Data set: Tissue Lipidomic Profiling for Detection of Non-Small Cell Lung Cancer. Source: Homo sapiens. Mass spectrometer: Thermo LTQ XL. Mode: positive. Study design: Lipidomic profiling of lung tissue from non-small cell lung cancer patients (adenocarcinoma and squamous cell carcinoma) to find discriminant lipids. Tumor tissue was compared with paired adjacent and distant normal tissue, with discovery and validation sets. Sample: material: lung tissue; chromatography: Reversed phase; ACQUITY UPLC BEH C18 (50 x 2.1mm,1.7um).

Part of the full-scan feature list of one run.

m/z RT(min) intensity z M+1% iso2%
280.2604 0.88 2.0e7 1 26 -
284.2915 0.88 1.6e7 - - -
442.3480 0.88 1.5e7 1 30 -
336.2262 0.88 1.4e7 - - -
368.4212 0.88 1.2e7 - - -
494.3191 0.88 9.8e6 - - -
361.2698 0.88 5.8e6 - - -
356.2757 0.88 5.2e6 - - -
520.3342 0.92 4.2e7 1 28 -
374.3588 0.92 2.5e7 - - -
284.3280 0.92 1.5e7 - - -
450.3528 0.92 1.2e7 - - -
478.2877 0.92 9.6e6 - - -
530.2824 0.92 6.9e6 - - -
300.2863 0.95 1.9e8 1 21 2
282.2759 0.95 1.6e8 1 21 -
330.3329 0.95 6.0e7 1 22 -
298.3435 0.95 3.0e7 - - -
524.2927 0.95 6.8e6 - - -
285.3313 0.95 5.3e6 - - -
400.3376 0.99 4.3e8 1 26 2
356.3482 0.99 2.7e7 1 24 -
339.2855 0.99 1.7e7 - - -
511.2975 0.99 7.7e6 - - -
426.3528 1.02 2.3e8 1 26 -
402.3543 1.02 2.3e7 - - -
184.0713 1.02 2.0e7 - - -
314.3018 1.02 5.3e6 - - -
444.3634 1.05 2.2e7 - - -
534.2897 1.05 1.8e7 - - -
428.3698 1.05 1.6e7 - - -
556.4357 1.05 6.0e6 - - -
496.3342 1.09 5.7e8 1 26 4
452.3683 1.09 3.9e7 - - -
518.3159 1.09 2.5e7 - - -
470.3791 1.09 1.1e7 - - -
530.3187 1.09 8.2e6 - - -
512.4102 1.09 6.2e6 - - -
468.3845 1.09 5.3e6 - - -
522.3501 1.12 7.5e7 1 38 -
454.2882 1.12 4.9e7 1 29 -
414.3537 1.12 1.6e7 1 27 -
352.3174 1.12 1.1e7 - - -
286.3074 1.12 8.0e6 - - -
254.2453 1.12 5.7e6 - - -
480.3038 1.16 3.5e7 1 33 -
478.3845 1.16 5.8e6 - - -
480.3407 1.19 1.7e7 1 32 -
583.3188 1.23 3.0e7 1 25 -
601.3291 1.23 2.6e7 1 25 -
312.3596 1.23 1.1e7 - - -
402.3905 1.23 9.6e6 - - -
280.2609 1.26 8.6e7 1 21 -
438.2939 1.26 8.4e7 1 22 -
326.3751 1.26 6.7e7 1 22 -
482.3561 1.26 4.7e7 1 22 -
358.3645 1.26 3.9e7 1 28 -
526.3093 1.26 3.1e7 - - -
510.3510 1.26 1.4e7 - - -
263.2347 1.26 1.1e7 - - -
341.3020 1.26 9.0e6 - - -
508.3721 1.30 1.5e7 - - -
428.3696 1.33 2.9e8 1 28 -
464.3093 1.33 2.0e7 1 28 -
440.3695 1.33 1.0e7 - - -
440.3099 1.33 8.1e6 - - -
513.3143 1.33 6.3e6 - - -
454.3847 1.37 7.7e7 1 26 -
408.2894 1.37 9.2e6 - - -
554.1710 1.40 3.2e7 - - -
371.0980 1.40 2.7e7 - - -
430.3866 1.40 1.6e7 1 29 -
354.3335 1.40 1.6e7 - - -
256.2608 1.47 6.3e7 1 17 -
480.3997 1.47 3.3e7 - - -
472.3948 1.47 9.2e6 - - -
452.3090 1.47 6.9e6 - - -
524.3656 1.50 4.4e8 1 31 6
1047.7229 1.50 2.3e7 1 70 -
330.3333 1.54 5.8e6 - - -
482.3191 1.57 2.2e8 1 24 4
563.5451 1.57 5.7e7 1 43 9
963.6302 1.57 1.2e7 - - -
228.1935 1.57 1.2e7 - - -
282.2762 1.60 4.5e8 1 21 2
265.2497 1.60 1.2e7 - - -
1005.6759 1.60 7.9e6 1 37 -
442.3845 1.60 6.7e6 - - -
496.3515 1.63 6.9e6 - - -
508.3720 1.67 1.7e7 1 29 -
510.3887 1.77 2.6e7 1 32 -
466.3263 1.80 1.2e8 1 24 -
468.3432 1.87 1.2e7 1 30 -
456.4022 1.90 3.7e7 1 33 -
482.4179 1.93 2.2e7 1 30 -
628.1911 2.00 4.0e7 1 56 40
558.4337 2.02 5.1e7 1 43 9
508.4332 2.06 8.1e6 - - -
284.2929 2.10 8.6e7 1 19 -
552.3990 2.12 1.7e7 1 31 -
593.5941 2.14 8.3e6 - - -
594.5972 2.16 5.6e6 - - -
310.3086 2.17 1.5e8 1 20 3
619.6097 2.17 2.0e7 1 37 -
336.3243 2.27 1.5e7 1 33 -
510.3527 2.27 6.0e6 - - -
456.4391 2.35 8.6e6 - - -
406.3273 2.39 1.3e7 1 33 -
368.4238 2.51 6.6e6 - - -
431.1778 2.57 1.3e7 1 34 -
473.3166 2.67 6.4e6 - - -
538.1432 2.68 5.4e6 - - -
510.4503 2.79 6.9e6 - - -
702.2108 2.94 2.9e7 1 62 50
934.6356 2.96 2.0e7 1 47 29
406.3274 2.98 1.4e7 - - -
790.5537 3.04 8.1e6 1 54 -
649.6564 3.04 6.0e6 - - -
312.3242 3.06 1.1e7 1 26 -
580.4301 3.06 1.0e7 1 24 -
338.3397 3.08 2.9e8 1 22 3
675.6716 3.08 4.8e7 1 50 12
606.4458 3.10 7.6e6 1 32 -
360.3213 3.10 7.4e6 - - -
321.3132 3.10 6.1e6 - - -
538.3849 3.26 5.5e6 - - -
407.3309 3.28 5.2e6 - - -
484.4708 3.38 1.1e7 1 37 -
642.4337 3.38 8.5e6 1 64 -
647.5096 3.40 7.5e6 1 57 -
650.4727 3.50 1.4e7 - - -
673.5252 3.53 1.2e7 1 47 -
651.4760 3.55 6.6e6 - - -
592.4677 3.59 1.4e7 1 46 -
566.4524 3.61 1.0e7 1 35 -
836.5387 3.61 7.9e6 1 40 -
612.1611 3.63 2.7e7 1 43 35
384.3456 3.63 1.5e7 - - -
121.1215 3.69 1.4e7 - - -
538.4813 3.71 8.3e6 - - -
513.4689 3.71 6.4e6 - - -
670.4646 3.75 1.4e7 1 43 -
512.4657 3.77 1.3e7 - - -
676.4876 3.77 5.6e6 - - -
774.5608 3.81 7.8e6 - - -
776.2288 3.83 1.7e7 1 80 55
812.5383 3.83 7.0e6 - - -
361.2719 3.83 6.0e6 - - -
429.3708 3.87 3.2e7 1 33 -
752.5179 3.91 1.4e7 1 36 -
661.5241 3.91 1.2e7 1 29 -
337.2718 3.93 6.2e7 1 23 -
828.5476 3.93 7.7e6 1 79 -
772.5152 3.94 6.0e6 - - -
800.5740 3.96 8.1e6 1 37 -
818.5851 3.96 7.5e6 1 58 -
788.5388 3.98 3.0e7 1 40 16
771.5118 4.00 1.3e7 - - -
335.2562 4.00 9.3e6 1 29 -
366.3710 4.00 6.3e6 - - -
687.5391 4.00 6.0e6 - - -
778.5328 4.02 1.7e7 - - -
719.5651 4.02 1.3e7 1 41 -
608.4614 4.04 1.8e7 1 33 -
556.5266 4.06 9.0e6 - - -
779.5360 4.08 9.3e6 - - -
387.2870 4.14 6.2e6 - - -
804.5482 4.16 6.3e7 1 59 14
702.5018 4.18 1.1e7 - - -
728.5174 4.20 2.9e7 1 44 17
717.5485 4.24 7.4e6 - - -
838.5529 4.28 1.6e7 1 48 18
385.2707 4.28 1.2e7 - - -
821.5256 4.28 6.4e6 - - -
670.4627 4.28 5.5e6 - - -
780.5466 4.30 1.2e8 - - -
854.5615 4.32 2.2e7 1 59 -
782.5538 4.34 1.5e7 1 30 -
697.5176 4.36 5.6e6 - - -
766.5303 4.36 5.2e6 - - -
675.5363 4.40 4.2e8 1 41 9
512.4983 4.42 8.6e7 1 32 6
686.1745 4.42 1.1e7 1 64 52
678.4990 4.46 2.0e8 1 40 8
361.2692 4.47 8.4e6 - - -
701.5506 4.53 4.2e8 1 46 10
311.2543 4.53 9.4e6 - - -
814.5499 4.53 9.0e6 - - -
754.5289 4.55 1.4e8 1 49 -
599.4961 4.55 1.5e7 1 41 -
788.5335 4.57 1.1e7 1 59 -
313.2699 4.57 9.4e6 1 23 -
830.5591 4.59 6.3e7 1 51 -
594.4786 4.59 1.5e7 1 34 -
573.4812 4.59 8.0e6 1 42 -
764.5339 4.61 7.3e6 - - -
900.5482 4.61 6.2e6 - - -
704.5124 4.63 1.8e8 1 46 10
774.5259 4.63 1.4e7 1 40 -
339.2854 4.65 9.1e7 1 21 4
337.2696 4.65 8.6e7 1 26 3
790.5486 4.67 5.4e7 1 44 14
742.5266 4.67 6.7e6 1 60 -
773.5226 4.69 3.0e7 - - -
857.5756 4.71 6.5e6 - - -
1153.7070 4.75 1.3e7 1 80 -
856.5734 4.77 1.1e7 - - -
538.5133 4.79 5.6e6 - - -
540.4901 4.88 1.3e7 1 35 -
766.5604 4.88 6.7e6 1 50 -
806.5547 4.90 6.5e8 1 53 15
677.5469 4.90 4.5e7 1 45 14
719.5568 4.90 6.5e6 - - -
756.5407 4.92 6.9e8 1 48 12
730.5260 4.92 4.0e8 1 43 11
746.4969 4.92 1.2e7 1 71 -
727.5624 4.92 8.1e6 - - -
339.2829 4.94 8.8e7 1 20 -
795.5000 4.94 1.8e7 1 60 -
788.5038 4.94 8.4e6 1 42 -
816.5582 4.94 8.3e6 - - -
623.4916 4.94 7.8e6 - - -
812.5284 4.94 6.9e6 - - -
780.5388 4.96 9.8e8 1 49 -
184.0698 4.96 5.5e7 - - -
599.4920 4.96 3.2e7 1 42 -
876.5427 4.96 1.7e7 1 58 -
738.4922 4.96 1.6e7 1 43 -
774.5198 4.96 1.5e7 - - -
369.3446 4.96 1.4e7 1 28 -
840.5585 4.96 1.2e7 1 58 -
387.2817 4.96 1.1e7 1 27 -
159.0385 4.96 6.3e6 - - -
859.5175 4.98 8.6e6 - - -
363.2820 4.98 7.8e6 - - -
124.9975 4.98 7.5e6 - - -
728.5658 4.98 5.9e6 - - -
689.5462 5.00 6.8e8 1 44 11
523.4621 5.00 1.1e7 - - -
903.5640 5.00 6.4e6 - - -
692.5095 5.02 1.0e8 1 46 12
721.5721 5.04 1.4e7 1 36 -
902.5601 5.05 1.4e7 - - -
626.5128 5.05 9.6e6 - - -
784.5007 5.05 6.8e6 - - -
782.5573 5.09 8.1e8 1 51 14
625.5097 5.11 1.6e7 - - -
852.5473 5.13 5.3e6 - - -
768.5432 5.19 4.1e7 1 56 -
549.4801 5.19 8.9e6 1 40 -
788.5328 5.19 6.2e6 1 38 -
718.5280 5.23 3.8e7 - - -
740.5490 5.23 8.8e6 - - -
715.5646 5.23 8.2e6 - - -
794.5587 5.27 1.4e7 1 49 -
814.5490 5.29 6.2e6 1 54 -
719.5606 5.31 2.4e7 1 51 -
719.5313 5.31 1.7e7 - - -
764.5113 5.34 1.4e7 1 36 -
878.5630 5.34 1.1e7 - - -
384.3418 5.34 6.1e6 - - -
738.4959 5.36 9.9e6 1 49 -
536.1586 5.42 1.9e7 1 46 34
760.5026 5.42 9.8e6 1 43 -
744.5439 5.44 9.4e7 1 45 -
575.4959 5.44 2.8e7 1 38 -
764.5486 5.48 5.4e7 1 49 -
806.5587 5.50 4.5e8 1 52 -
746.5503 5.50 1.1e7 - - -
858.5895 5.52 2.0e7 1 55 -
810.5175 5.52 9.3e6 - - -
773.5215 5.52 6.3e6 - - -
747.5060 5.52 6.1e6 1 71 -
790.5630 5.54 1.3e7 1 56 -
714.4971 5.54 6.7e6 - - -
1194.8021 5.54 5.7e6 1 90 -
832.5737 5.56 7.8e7 1 61 17
770.5589 5.56 3.3e7 1 53 15
601.5111 5.56 2.7e7 1 43 16
792.5805 5.58 4.4e7 1 53 8
313.2696 5.58 1.1e7 - - -
786.5172 5.58 8.7e6 1 60 -
740.5125 5.62 1.8e7 1 66 -
510.4815 5.62 6.6e6 - - -
492.4707 5.64 6.6e6 - - -
339.2847 5.65 5.8e7 1 22 -
766.5634 5.65 2.7e7 1 41 15
775.5365 5.65 1.3e7 1 36 -
706.5276 5.69 5.0e8 1 42 11
184.0705 5.69 4.0e7 - - -
124.9980 5.71 6.4e6 - - -
703.5645 5.75 1.3e9 1 45 11
709.5364 5.75 1.0e7 - - -
536.4956 5.85 6.1e6 - - -
782.5571 5.91 7.9e8 1 49 -
811.5813 5.96 9.0e6 - - -
862.6116 5.98 6.7e6 - - -
808.5720 6.00 2.6e8 1 52 15
729.5788 6.00 2.6e7 1 56 -
764.5094 6.00 1.8e7 1 53 19
732.5421 6.04 5.1e8 1 46 12
722.5004 6.04 2.8e7 1 46 14
748.5156 6.04 1.6e7 - - -
790.5612 6.04 1.2e7 1 47 -
790.5247 6.04 8.6e6 1 72 -
834.5871 6.10 2.1e7 1 72 16
758.5577 6.18 1.5e9 1 49 12
836.5299 6.18 2.1e7 1 57 -
700.5611 6.27 6.8e6 1 63 -
540.5272 6.31 5.4e6 - - -
906.5827 6.33 7.7e6 - - -
784.5730 6.35 5.0e8 1 49 14
627.5253 6.41 5.6e7 1 46 13
705.5795 6.43 1.4e8 1 44 11
887.5505 6.43 1.7e7 - - -
904.5769 6.45 4.0e7 1 48 -
818.5934 6.45 1.2e7 1 57 -
551.4953 6.47 9.0e6 - - -
740.5107 6.50 5.4e7 1 46 -
888.5541 6.50 8.6e6 - - -
690.5328 6.50 5.8e6 - - -
766.5263 6.54 4.4e7 - - -
577.5104 6.58 3.1e7 1 47 -
767.5295 6.60 2.1e7 1 29 -
766.5628 6.62 1.9e8 1 52 -
720.5429 6.62 1.2e8 1 47 11
762.5164 6.68 1.2e7 - - -
748.5162 6.70 7.3e7 - - -
717.5796 6.70 4.5e7 1 47 12
792.5787 6.74 4.6e7 1 53 -
812.5314 6.74 3.2e7 1 46 -
746.5582 6.75 8.1e7 1 44 13
796.5718 6.75 4.2e7 1 53 -
749.5199 6.75 4.0e7 - - -
603.5256 6.75 3.1e7 - - -
716.5476 6.75 1.4e7 - - -
838.5463 6.77 1.6e7 1 58 -
774.5313 6.77 1.5e7 - - -
881.5803 6.77 6.6e6 - - -
692.5485 6.79 1.5e7 1 51 -
822.5878 6.79 5.3e6 1 67 -
775.5355 6.81 1.2e7 - - -
718.5182 6.81 7.8e6 - - -
716.5118 6.87 6.0e7 1 41 -
880.5773 6.87 1.2e7 - - -
717.5502 6.87 6.0e6 - - -
604.5291 6.89 1.5e7 1 22 -
610.1752 6.93 1.9e7 - - -
612.1733 6.93 8.8e6 - - -
611.1757 6.95 1.2e7 - - -
794.5938 6.97 3.5e8 1 53 14
768.5785 6.97 3.4e8 1 50 -
742.5631 6.97 8.4e7 1 48 -
863.5511 6.97 6.3e6 - - -
821.6120 6.99 1.6e7 1 26 -
718.5619 7.04 4.0e7 - - -
820.6086 7.04 2.9e7 - - -
742.5265 7.06 8.6e7 1 49 -
789.5347 7.08 2.6e7 1 32 -
834.5877 7.10 7.4e7 1 49 -
772.5728 7.12 1.1e8 1 50 13
810.5880 7.14 1.4e8 1 49 16
763.5198 7.14 5.4e6 - - -
719.5659 7.16 1.6e7 - - -
780.5783 7.16 1.2e7 1 67 -
798.5878 7.16 1.2e7 - - -
744.5351 7.18 5.3e6 - - -
799.5911 7.22 7.1e6 - - -
744.5786 7.25 2.6e8 1 43 11
788.5314 7.25 5.1e7 - - -
836.6007 7.25 3.0e7 1 43 15
339.2842 7.25 5.4e6 - - -
770.5935 7.31 1.6e8 1 46 10
663.4434 7.31 9.6e7 1 55 12
680.4697 7.31 3.7e7 1 48 16
719.5952 7.31 8.0e6 - - -
751.5350 7.33 4.9e7 - - -
724.5164 7.35 3.2e8 1 48 13
750.5316 7.41 1.0e8 - - -
538.5114 7.41 8.3e7 1 40 8
520.5011 7.41 7.7e7 1 37 7
735.5615 7.52 5.6e8 - - -
734.6268 7.54 7.6e6 - - -
734.5583 7.58 1.2e9 - - -
776.5451 7.58 6.6e6 1 69 -
629.5406 7.58 6.1e6 - - -
736.5644 7.60 1.5e8 1 19 3
838.5458 7.66 5.8e6 - - -
159.0391 7.69 5.4e6 - - -
814.5458 7.73 1.6e7 1 62 -
124.9980 7.75 5.4e6 - - -
731.5946 7.77 9.3e7 1 49 13
836.6031 7.77 1.7e7 - - -
760.5733 7.79 8.7e8 1 45 13
810.5879 7.79 2.7e8 - - -
752.5451 7.79 1.8e7 - - -
837.6066 7.83 1.1e7 - - -
811.5912 7.85 1.3e8 - - -
753.5501 7.85 8.8e6 - - -
784.6284 7.87 5.6e6 - - -
